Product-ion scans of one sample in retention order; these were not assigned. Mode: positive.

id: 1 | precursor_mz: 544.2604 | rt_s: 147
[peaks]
245.0783; 100%,
116.0749; 27%,
217.0801; 23%,
227.0662; 21%,
199.0706; 20%,
231.0604; 18%,
301.0734; 16%,
312.1559; 13%,
187.1093; 13%,
300.1186; 12%,
330.1657; 11%,
358.1629; 10%,
226.1549; 10%,
133.0509; 10%,
340.1455; 10%,
155.0855; 9%,
181.0592; 9%,
201.1240; 9%,
201.0917; 8%,
246.0777; 8%,
187.0760; 8%,
214.1243; 8%,
276.1517; 8%,
143.1177; 7%,
213.1251; 7%,
127.0893; 7%,
227.1137; 7%,
112.0441; 6%
END

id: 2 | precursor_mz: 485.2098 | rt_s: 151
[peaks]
276.1422; 100%,
133.0525; 98%,
178.0877; 64%,
132.0838; 43%,
225.1718; 33%,
116.0744; 31%,
258.1367; 25%,
243.1133; 24%,
215.1196; 20%,
136.0791; 19%,
289.1203; 19%,
213.1224; 18%,
301.0759; 18%,
256.0793; 17%,
334.1437; 17%,
144.1065; 15%,
232.1037; 13%,
291.1222; 12%,
179.0907; 12%,
103.0465; 11%,
244.1117; 11%,
259.0943; 11%,
98.1034; 11%,
184.0745; 11%,
148.0718; 10%,
110.0762; 10%,
120.0843; 10%,
302.0733; 10%
END

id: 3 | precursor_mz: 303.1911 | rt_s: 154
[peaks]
158.1203; 100%,
159.0947; 16%,
98.1020; 14%,
159.1248; 12%,
188.0725; 10%,
132.0833; 7%,
144.0862; 6%,
120.0823; 5%,
144.1050; 5%,
170.0645; 5%,
143.1196; 4%,
116.0761; 3%,
209.1293; 3%,
115.0620; 3%,
146.0630; 3%,
132.1071; 3%,
130.0719; 2%,
185.0973; 2%,
102.0593; 2%
END

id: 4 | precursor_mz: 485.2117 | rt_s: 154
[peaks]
276.1438; 100%,
133.0534; 85%,
258.1345; 30%,
144.1058; 19%,
277.1448; 15%,
213.1259; 11%,
132.0866; 11%,
178.0879; 11%,
129.1067; 9%,
194.0813; 7%,
190.0731; 6%,
293.1783; 5%,
134.0555; 4%,
294.1703; 4%,
145.1080; 4%,
307.1632; 4%,
259.1340; 4%,
201.1255; 4%,
115.0458; 4%,
243.1166; 4%,
190.0522; 4%,
112.0935; 4%,
228.1385; 4%,
161.0438; 4%,
175.0885; 3%,
120.0842; 3%,
214.1276; 3%,
228.0903; 3%
END

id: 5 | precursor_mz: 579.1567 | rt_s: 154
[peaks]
301.0735; 100%,
302.0752; 22%,
262.1274; 14%,
226.0237; 9%,
129.1064; 9%,
120.0848; 8%,
276.1436; 8%,
249.1232; 8%,
136.0796; 8%,
130.0874; 7%,
192.1029; 7%,
225.0958; 7%,
116.0731; 7%,
220.0959; 7%,
577.3080; 7%,
316.1182; 7%,
308.1227; 7%,
311.1196; 6%,
221.0793; 6%,
365.1822; 6%,
133.0525; 6%,
303.1290; 6%,
254.1587; 6%,
146.0721; 6%,
187.1026; 6%,
304.1438; 6%,
261.1314; 6%,
260.1090; 6%
END

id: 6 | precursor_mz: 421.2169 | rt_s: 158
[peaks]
276.1450; 100%,
133.0532; 97%,
258.1341; 23%,
144.1055; 18%,
277.1490; 12%,
262.1261; 10%,
134.0549; 7%,
120.0837; 6%,
98.1023; 6%,
115.0456; 5%,
187.1125; 5%,
207.1151; 4%,
149.0766; 3%,
243.1716; 3%,
136.0781; 3%,
230.1397; 3%,
216.1218; 3%,
209.1272; 3%,
161.0513; 3%,
167.0840; 3%,
247.0542; 2%,
103.0429; 2%,
132.1046; 2%,
220.0951; 2%,
129.1074; 2%,
205.0962; 2%,
247.1111; 2%,
259.1341; 2%
END

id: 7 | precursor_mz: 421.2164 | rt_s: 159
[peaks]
133.0525; 100%,
276.1442; 97%,
262.1307; 39%,
144.1052; 30%,
258.1324; 23%,
277.1479; 12%,
149.0772; 9%,
98.1024; 7%,
141.1049; 5%,
263.1347; 5%,
136.0771; 4%,
187.1081; 4%,
259.1331; 4%,
120.0826; 4%,
115.0435; 4%,
243.1658; 4%,
244.1182; 3%,
103.0455; 3%,
293.1187; 3%,
220.0984; 3%,
134.0573; 3%,
159.0928; 3%,
161.0479; 3%,
184.1028; 3%,
180.0664; 3%,
405.1714; 3%,
421.2196; 3%,
230.1410; 2%
END

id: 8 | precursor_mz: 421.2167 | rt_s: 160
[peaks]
133.0530; 100%,
276.1444; 99%,
144.1045; 30%,
262.1287; 25%,
258.1334; 21%,
277.1475; 11%,
98.1019; 10%,
243.1714; 7%,
244.1185; 6%,
263.1333; 5%,
187.1099; 5%,
134.0567; 5%,
145.1094; 4%,
161.0438; 4%,
240.1269; 3%,
259.1372; 3%,
115.0427; 3%,
421.2179; 3%,
136.0811; 2%,
141.1041; 2%
END

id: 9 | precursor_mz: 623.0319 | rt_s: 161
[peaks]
623.0304; 100%,
540.0048; 99%,
477.9880; 36%,
558.0160; 31%,
475.9925; 26%,
393.9696; 18%,
455.9870; 18%,
415.9713; 13%,
413.9774; 13%,
541.0068; 12%,
331.9524; 9%,
351.9592; 9%,
457.9832; 7%,
289.9424; 5%,
269.9364; 5%,
478.9862; 5%,
333.9496; 4%,
287.9479; 4%,
559.0172; 4%,
395.9658; 4%,
373.9633; 4%,
291.9382; 4%,
353.9550; 4%,
290.9297; 4%
END

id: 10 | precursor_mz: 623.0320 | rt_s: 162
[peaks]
623.0317; 100%,
540.0053; 92%,
477.9887; 35%,
558.0188; 29%,
475.9933; 19%,
393.9692; 19%,
455.9872; 16%,
415.9729; 13%,
413.9759; 12%,
541.0096; 9%,
331.9527; 9%,
351.9588; 6%,
457.9837; 6%,
289.9434; 6%,
478.9869; 5%,
311.9467; 4%,
395.9644; 4%,
353.9561; 4%,
269.9360; 4%,
373.9623; 4%
END

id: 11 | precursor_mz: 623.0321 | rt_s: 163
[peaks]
540.0056; 100%,
623.0322; 97%,
477.9886; 41%,
558.0176; 37%,
393.9692; 23%,
475.9924; 23%,
455.9869; 21%,
415.9704; 16%,
413.9750; 16%,
331.9528; 12%,
541.0087; 12%,
289.9429; 7%,
351.9593; 7%,
457.9825; 7%,
353.9558; 5%,
373.9621; 4%,
559.0229; 4%,
395.9654; 4%,
287.9458; 4%,
333.9514; 4%,
290.9291; 4%
END

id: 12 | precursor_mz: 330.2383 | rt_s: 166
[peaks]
171.1516; 100%,
173.1304; 92%,
237.1339; 66%,
166.0641; 57%,
136.0788; 43%,
220.1072; 38%,
110.0763; 30%,
116.0777; 26%,
231.1670; 25%,
199.1467; 23%,
233.1329; 21%,
201.1289; 20%,
284.0947; 19%,
261.1359; 19%,
128.1104; 17%,
213.1276; 16%,
209.1420; 16%,
119.0550; 16%,
141.1028; 16%,
133.0691; 15%,
132.1036; 13%,
185.1630; 13%,
279.1509; 12%,
255.1383; 12%,
164.1205; 12%,
172.1569; 11%,
262.1375; 11%,
205.1440; 10%
END

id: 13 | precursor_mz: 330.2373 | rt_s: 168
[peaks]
173.1311; 100%,
110.0783; 36%,
185.1656; 27%,
237.1333; 22%,
136.0791; 21%,
128.1117; 21%,
171.1533; 20%,
166.0659; 19%,
116.1104; 17%,
233.1439; 13%,
217.1575; 9%,
165.0574; 9%,
220.1078; 8%,
107.0571; 8%,
174.1325; 8%,
213.1237; 8%,
225.0981; 7%,
201.1250; 7%,
251.1393; 7%,
201.0693; 6%,
231.1703; 6%,
169.1010; 6%,
172.1368; 6%,
132.0994; 6%,
213.1572; 6%,
212.1332; 6%,
119.0574; 5%,
285.0966; 5%
END

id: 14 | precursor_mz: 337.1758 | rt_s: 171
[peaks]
178.0884; 100%,
132.0849; 70%,
179.0907; 17%,
178.0531; 15%,
144.1051; 10%,
192.0668; 7%,
105.0745; 7%,
120.0841; 5%,
165.0197; 5%,
133.0862; 4%,
222.0394; 3%,
250.1032; 3%,
117.0636; 3%,
278.1019; 3%,
118.0683; 3%,
164.0379; 2%,
179.0546; 2%,
130.0676; 2%,
232.0996; 2%,
119.0778; 2%
END

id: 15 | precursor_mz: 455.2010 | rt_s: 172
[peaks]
262.1287; 100%,
133.0530; 62%,
144.1040; 21%,
244.1184; 20%,
184.0751; 9%,
263.1315; 8%,
120.0854; 7%,
178.0890; 7%,
132.0842; 6%,
216.1242; 5%,
214.1555; 4%,
228.1386; 4%,
157.1362; 4%,
179.0359; 4%,
130.0902; 4%,
130.0544; 4%,
145.0642; 4%,
310.1305; 4%,
226.1090; 3%,
136.0821; 3%,
294.1616; 3%,
134.0582; 3%,
215.1411; 3%,
116.0746; 3%,
146.0662; 3%,
245.1235; 3%,
199.0735; 3%,
232.0960; 3%
END

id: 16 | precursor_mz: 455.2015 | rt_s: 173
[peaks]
262.1290; 100%,
133.0528; 81%,
244.1182; 29%,
144.1043; 20%,
178.0883; 18%,
263.1334; 14%,
136.0771; 9%,
120.0843; 7%,
242.1513; 6%,
216.1268; 5%,
228.1330; 5%,
130.0880; 5%,
115.0435; 5%,
215.1385; 4%,
245.1227; 4%,
134.0565; 4%,
98.1013; 4%,
132.0832; 3%,
157.1345; 3%,
455.2054; 3%,
277.1512; 3%,
116.0737; 3%,
239.0912; 3%,
145.1073; 2%,
130.0539; 2%,
279.1696; 2%,
199.0760; 2%
END

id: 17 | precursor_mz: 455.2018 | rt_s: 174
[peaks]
262.1282; 100%,
133.0532; 58%,
178.0871; 44%,
144.1044; 27%,
244.1196; 24%,
136.0801; 19%,
263.1306; 14%,
215.1395; 10%,
184.0746; 9%,
228.1348; 9%,
239.0916; 8%,
132.0853; 7%,
197.1288; 6%,
160.0795; 5%,
280.1167; 5%,
98.1039; 5%,
216.1267; 5%,
130.0897; 5%,
277.1551; 5%,
245.1218; 4%,
179.0327; 4%,
214.1599; 4%,
134.0556; 4%,
179.0969; 4%,
153.0684; 4%,
135.0724; 3%,
242.1545; 3%,
455.2067; 3%
END

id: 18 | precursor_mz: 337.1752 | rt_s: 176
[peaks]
144.1042; 100%,
220.0991; 62%,
192.0666; 20%,
178.0535; 11%,
145.1054; 9%,
236.0533; 8%,
166.0531; 8%,
221.1032; 7%,
178.0847; 7%,
193.0703; 6%,
222.0408; 6%,
176.0917; 5%,
165.0195; 5%,
132.0845; 4%,
164.0393; 4%,
157.0848; 4%,
120.0804; 3%,
136.0858; 3%,
218.0798; 3%,
241.1224; 3%,
190.1435; 3%,
204.0719; 3%,
186.0896; 3%,
179.0795; 3%,
277.1632; 3%,
110.0767; 3%,
123.0517; 2%,
242.1964; 2%
END

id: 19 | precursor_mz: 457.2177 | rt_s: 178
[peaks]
178.0878; 100%,
136.0792; 52%,
262.1291; 35%,
144.1048; 26%,
201.1238; 18%,
215.1419; 17%,
184.0733; 15%,
280.1194; 13%,
337.1743; 12%,
295.1635; 12%,
244.1197; 12%,
116.0751; 12%,
179.0898; 12%,
243.1355; 11%,
121.0690; 10%,
246.1356; 9%,
228.1364; 8%,
130.0909; 7%,
216.1245; 7%,
229.1206; 7%,
133.0545; 6%,
150.0927; 6%,
291.1685; 6%,
187.0766; 6%,
160.0793; 6%,
132.1061; 5%,
130.0677; 5%,
342.0801; 5%
END

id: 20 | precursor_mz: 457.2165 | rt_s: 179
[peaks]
178.0891; 100%,
262.1293; 77%,
201.1245; 57%,
116.0755; 39%,
136.0779; 38%,
184.0777; 28%,
243.1339; 25%,
144.1052; 22%,
215.1358; 20%,
143.1220; 17%,
244.1251; 16%,
132.0808; 15%,
229.1193; 15%,
171.1139; 13%,
228.1425; 13%,
286.1768; 12%,
123.1223; 11%,
313.1205; 11%,
245.1239; 11%,
185.1590; 10%,
216.1242; 10%,
342.0875; 10%,
295.1673; 10%,
197.1245; 10%,
263.1298; 10%,
104.1140; 10%,
283.1267; 10%,
296.1053; 9%
END

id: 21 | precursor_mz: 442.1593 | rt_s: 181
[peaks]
166.0525; 100%,
186.0933; 52%,
204.0679; 21%,
187.0947; 10%,
167.0544; 9%,
205.0697; 7%,
232.0615; 5%,
379.1311; 4%,
249.0917; 4%,
201.1239; 3%,
246.1157; 2%,
116.0748; 2%,
120.0845; 2%,
126.0584; 2%,
232.0965; 2%,
215.1391; 2%
END

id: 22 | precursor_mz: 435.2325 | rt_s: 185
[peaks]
276.1443; 100%,
133.0533; 97%,
258.1346; 21%,
144.1055; 11%,
277.1501; 9%,
132.0690; 8%,
161.0466; 6%,
134.0578; 5%,
115.0443; 4%,
257.1874; 4%,
98.0999; 4%,
435.2371; 3%,
259.1357; 3%,
234.1153; 3%,
120.0852; 2%,
230.1373; 2%,
240.1267; 2%,
245.1508; 2%
END

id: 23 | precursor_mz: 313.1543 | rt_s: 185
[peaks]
120.0849; 100%,
103.0583; 18%,
311.1785; 13%,
121.0870; 13%,
166.0867; 4%,
110.0771; 4%,
104.0639; 3%,
213.1317; 3%,
149.0666; 3%,
267.1560; 2%,
267.1045; 2%,
138.0084; 2%,
181.0677; 2%
END

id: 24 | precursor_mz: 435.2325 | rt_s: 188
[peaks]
133.0532; 100%,
276.1440; 91%,
258.1340; 27%,
144.1051; 17%,
277.1465; 12%,
98.1028; 8%,
201.1248; 5%,
161.0478; 5%,
230.1393; 5%,
134.0561; 4%,
155.1210; 4%,
115.0437; 3%,
240.1244; 3%,
259.1373; 3%,
257.1852; 3%,
145.1065; 2%,
435.2357; 2%
END

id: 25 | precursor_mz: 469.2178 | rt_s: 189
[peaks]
133.0530; 100%,
276.1432; 81%,
197.1284; 20%,
258.1325; 16%,
214.1563; 16%,
144.1041; 12%,
196.1453; 12%,
277.1458; 11%,
242.1500; 10%,
224.1397; 8%,
116.0766; 6%,
229.1552; 6%,
338.2076; 6%,
98.1037; 5%,
215.1365; 4%,
120.0852; 4%,
178.0888; 4%,
190.0765; 4%,
336.1714; 4%,
115.0436; 4%,
225.1257; 3%,
240.1265; 3%,
188.0751; 3%,
178.0504; 3%,
469.2184; 3%,
259.1358; 3%,
291.1705; 3%,
268.0891; 3%
END

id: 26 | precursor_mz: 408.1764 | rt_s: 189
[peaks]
166.0522; 100%,
136.0782; 30%,
215.1399; 26%,
152.1111; 24%,
120.0867; 23%,
204.0686; 21%,
234.1161; 12%,
164.0385; 11%,
178.0514; 11%,
278.1069; 9%,
197.1254; 9%,
232.0985; 8%,
232.0634; 8%,
249.0875; 7%,
102.0581; 6%,
189.1275; 6%,
259.0785; 6%,
166.0813; 6%,
205.0692; 6%,
222.0316; 6%,
216.1393; 6%,
158.1221; 5%,
200.1426; 5%,
188.0743; 5%,
276.0952; 5%,
185.0727; 5%,
276.1508; 5%,
129.0709; 5%
END

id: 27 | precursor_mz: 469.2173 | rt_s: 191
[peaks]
133.0532; 100%,
276.1443; 94%,
258.1346; 25%,
214.1569; 13%,
277.1481; 10%,
144.1041; 8%,
242.1506; 8%,
197.1288; 8%,
196.1452; 7%,
98.1017; 6%,
134.0556; 4%,
224.1407; 4%,
178.0872; 3%,
259.1369; 3%,
120.0837; 3%,
229.1569; 3%,
161.0470; 3%,
116.0758; 3%,
225.1251; 3%,
240.1224; 3%,
215.1420; 2%,
469.2142; 2%,
278.1515; 2%
END

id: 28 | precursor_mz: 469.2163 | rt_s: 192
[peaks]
133.0528; 100%,
276.1438; 96%,
258.1335; 30%,
144.1048; 20%,
277.1492; 11%,
98.1023; 8%,
230.1398; 6%,
242.1507; 6%,
178.0885; 6%,
214.1537; 5%,
259.1430; 5%,
132.0847; 4%,
161.0496; 4%,
189.1020; 4%,
103.0436; 4%,
192.1020; 3%,
278.1489; 3%,
197.1296; 3%,
243.1339; 3%,
116.0765; 3%,
115.0446; 3%,
469.2154; 3%,
216.1245; 3%,
136.0850; 3%,
110.0753; 2%,
291.1668; 2%,
451.2060; 2%,
240.1267; 2%
END

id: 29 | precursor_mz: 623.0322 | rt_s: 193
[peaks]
623.0324; 100%,
540.0060; 99%,
477.9893; 42%,
558.0165; 35%,
475.9935; 26%,
393.9694; 24%,
455.9866; 22%,
413.9765; 16%,
415.9734; 14%,
541.0087; 12%,
331.9529; 11%,
351.9603; 9%,
289.9436; 7%,
457.9816; 7%,
478.9857; 5%,
287.9476; 5%,
291.9395; 5%,
559.0159; 5%,
353.9528; 4%,
395.9665; 4%,
311.9458; 4%,
333.9491; 4%,
269.9379; 4%,
352.9457; 4%,
290.9253; 3%
END

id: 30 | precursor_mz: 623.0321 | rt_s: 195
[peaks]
540.0049; 100%,
623.0312; 100%,
477.9881; 40%,
558.0157; 32%,
475.9944; 23%,
393.9702; 22%,
455.9857; 20%,
415.9709; 13%,
413.9774; 13%,
331.9529; 11%,
541.0086; 10%,
351.9599; 8%,
457.9830; 7%,
289.9422; 7%,
353.9534; 5%,
291.9378; 5%,
478.9862; 5%,
287.9466; 4%,
395.9628; 4%,
290.9277; 4%,
373.9634; 4%,
349.9652; 4%,
269.9366; 4%,
559.0193; 4%
END

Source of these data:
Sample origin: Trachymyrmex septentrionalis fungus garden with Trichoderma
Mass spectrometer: impact
Preparation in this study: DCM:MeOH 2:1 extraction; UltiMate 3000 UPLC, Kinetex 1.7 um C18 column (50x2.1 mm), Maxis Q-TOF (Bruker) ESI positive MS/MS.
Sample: material: fungus garden; treatment: Trichoderma sp. JKS1879; extract: dichloromethane-methanol 2:1
Study: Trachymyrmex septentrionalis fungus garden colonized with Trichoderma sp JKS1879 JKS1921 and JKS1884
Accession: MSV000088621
